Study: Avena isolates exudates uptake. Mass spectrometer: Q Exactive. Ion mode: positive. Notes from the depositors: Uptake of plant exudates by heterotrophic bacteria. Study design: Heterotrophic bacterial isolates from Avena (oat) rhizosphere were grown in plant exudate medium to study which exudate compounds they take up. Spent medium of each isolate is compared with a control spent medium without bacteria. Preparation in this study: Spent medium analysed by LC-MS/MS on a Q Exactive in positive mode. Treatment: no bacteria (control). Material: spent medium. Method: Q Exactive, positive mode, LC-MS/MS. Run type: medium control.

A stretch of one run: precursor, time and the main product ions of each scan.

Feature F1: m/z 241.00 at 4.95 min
60.0454 13
75.9922 7
165.0552 17
192.0667 8
197.0939 7
204.0661 10
212.8972 8
213.9937 100
221.1705 10
222.0757 51
223.0807 12
223.9775 74
232.0042 61

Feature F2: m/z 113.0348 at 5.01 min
70.0298 30
95.0249 3
96.0089 18
113.0354 100

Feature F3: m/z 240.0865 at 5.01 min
60.0455 3
61.0727 1
73.0294 3
89.0605 6
91.0554 2
94.0453 1
107.0498 2
119.0500 7
121.0289 3
147.0444 7
165.0553 24
179.0564 2
192.0670 2
204.0668 6
213.9935 14
221.0667 2
222.0767 48
223.0804 2
223.9775 8
232.0044 7
240.0878 100

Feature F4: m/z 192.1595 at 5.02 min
95.9311 1
98.0972 11
116.1078 7
156.1394 9
174.1496 45
175.1523 2
192.1602 100

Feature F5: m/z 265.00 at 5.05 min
72.0819 15
166.0871 3
223.9778 37
237.9944 2
241.9886 100
256.0044 40

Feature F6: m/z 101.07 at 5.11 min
58.0663 4
59.0616 100
60.0456 6
84.0818 11
101.0719 6

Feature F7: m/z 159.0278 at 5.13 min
56.0385 2
62.0377 3
69.0457 3
71.0503 4
89.0356 6
97.0769 6
102.0924 3
104.8575 3
141.0667 5
155.8732 3
159.0287 100

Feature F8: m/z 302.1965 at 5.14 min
62.0612 3
81.0710 1
102.0922 50
103.0953 1
123.1175 12
128.1078 1
184.1706 1
302.1975 100

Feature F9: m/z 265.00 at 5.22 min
72.0818 23
148.0488 3
166.0873 4
223.9777 39
241.9885 100
256.0043 34

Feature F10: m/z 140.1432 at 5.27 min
58.0663 100
81.0457 3
109.0768 9
122.0607 3
140.1441 28

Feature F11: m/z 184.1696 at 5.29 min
102.0923 100
103.0955 3
104.1079 7
128.1078 4
184.1705 31

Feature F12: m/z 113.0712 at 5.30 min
68.0506 16
69.0345 3
69.0711 3
70.0298 25
71.0615 45
72.0455 1
79.0552 4
84.0454 3
95.0251 2
95.0613 41
96.0089 12
96.0692 31
113.0718 100

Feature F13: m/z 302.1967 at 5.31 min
62.0612 3
102.0922 54
123.1176 13
128.1078 2
184.1706 1
302.1976 100

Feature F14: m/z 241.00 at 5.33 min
117.0554 3
126.0669 100
213.9938 11
221.1711 2
223.9777 6
232.0043 8

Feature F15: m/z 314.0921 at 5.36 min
70.0662 3
91.0552 7
97.0294 47
136.0624 100
143.0169 4
149.0240 4
161.0274 4
164.0572 4
179.0385 5
215.1396 10
296.0825 14
314.0930 59

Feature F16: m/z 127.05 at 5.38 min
81.0457 11
83.0615 35
108.0569 25
109.0405 56
127.0510 100

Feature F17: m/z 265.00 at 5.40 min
72.0819 5
223.9778 42
237.9935 2
241.9885 100
256.0042 30

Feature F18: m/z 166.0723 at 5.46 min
120.0814 1
128.0465 1
149.0241 3
149.0456 1
166.0733 100

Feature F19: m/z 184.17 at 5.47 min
86.0974 5
102.0922 70
103.0958 2
104.1079 100
105.1111 4
128.1077 19
184.1704 27

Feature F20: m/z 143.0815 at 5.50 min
55.0553 1
56.0506 3
60.0454 5
61.0409 1
68.0506 2
70.0661 1
72.0454 15
83.0613 1
83.0867 1
84.0453 7
85.0487 1
95.0610 1
96.0453 1
97.1021 1
98.0606 3
99.0562 6
101.9506 1
114.0554 3
125.0718 5
126.0793 4
138.8495 1
143.0822 100

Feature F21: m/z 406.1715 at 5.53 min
57.0346 14
61.0295 5
69.0346 16
73.0295 84
85.0293 40
97.0293 42
115.0398 100
127.0395 24
132.0665 5
133.0502 23
145.0503 57
150.0768 23
163.0612 22
163.0746 3
180.0867 14
223.0609 7
241.0718 13
259.0820 16
274.1283 7
295.1043 34
346.0365 4
406.1736 28

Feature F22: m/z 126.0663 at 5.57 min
56.0506 1
69.0346 1
70.0298 1
81.0346 1
81.0458 1
83.0614 3
84.0454 10
98.0610 1
108.0563 1
109.0405 5
109.0768 2
111.0214 1
126.0669 100

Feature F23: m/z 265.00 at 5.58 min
196.9661 3
223.9778 61
241.9885 100
256.0042 33

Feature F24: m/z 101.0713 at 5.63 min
58.0663 2
59.0615 100
60.0456 6
74.0975 3
83.0866 2
84.0817 3
101.0719 6

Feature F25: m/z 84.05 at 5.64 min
53.0033 11
55.0190 12
55.0555 16
56.0507 100
57.0347 3

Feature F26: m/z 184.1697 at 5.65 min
72.0455 10
102.0923 59
103.0957 2
104.1079 11
128.1077 100
129.1111 4
184.1705 32

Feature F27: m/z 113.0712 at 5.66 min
68.0506 17
70.0298 17
84.0454 3
95.0613 100
96.0089 10
96.0644 4
113.0717 63

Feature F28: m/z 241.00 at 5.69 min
60.0454 8
97.0290 3
213.0870 4
213.9934 100
223.0732 7
223.9780 55
231.9821 3
232.0044 64

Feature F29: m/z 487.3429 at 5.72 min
95.0863 3
109.1023 3
121.1022 5
133.1022 3
147.1181 5
175.1493 6
177.1650 3
187.1493 8
205.1593 10
223.1699 9
231.1389 6
231.1756 2
245.1555 5
249.1494 6
249.1870 8
307.2281 7
433.3134 5
451.3224 12
464.9581 4
469.3327 27
470.3373 5
487.3440 100

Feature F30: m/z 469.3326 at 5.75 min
109.1019 2
133.1023 4
145.1017 2
147.1175 2
149.1336 2
159.1180 2
173.1339 2
175.1498 6
185.1338 2
187.1497 6
189.1655 4
205.1596 13
213.1289 5
219.1767 2
223.1713 8
227.1455 2
231.1393 9
423.3273 2
433.3151 4
451.3226 27
452.3289 2
469.3339 100
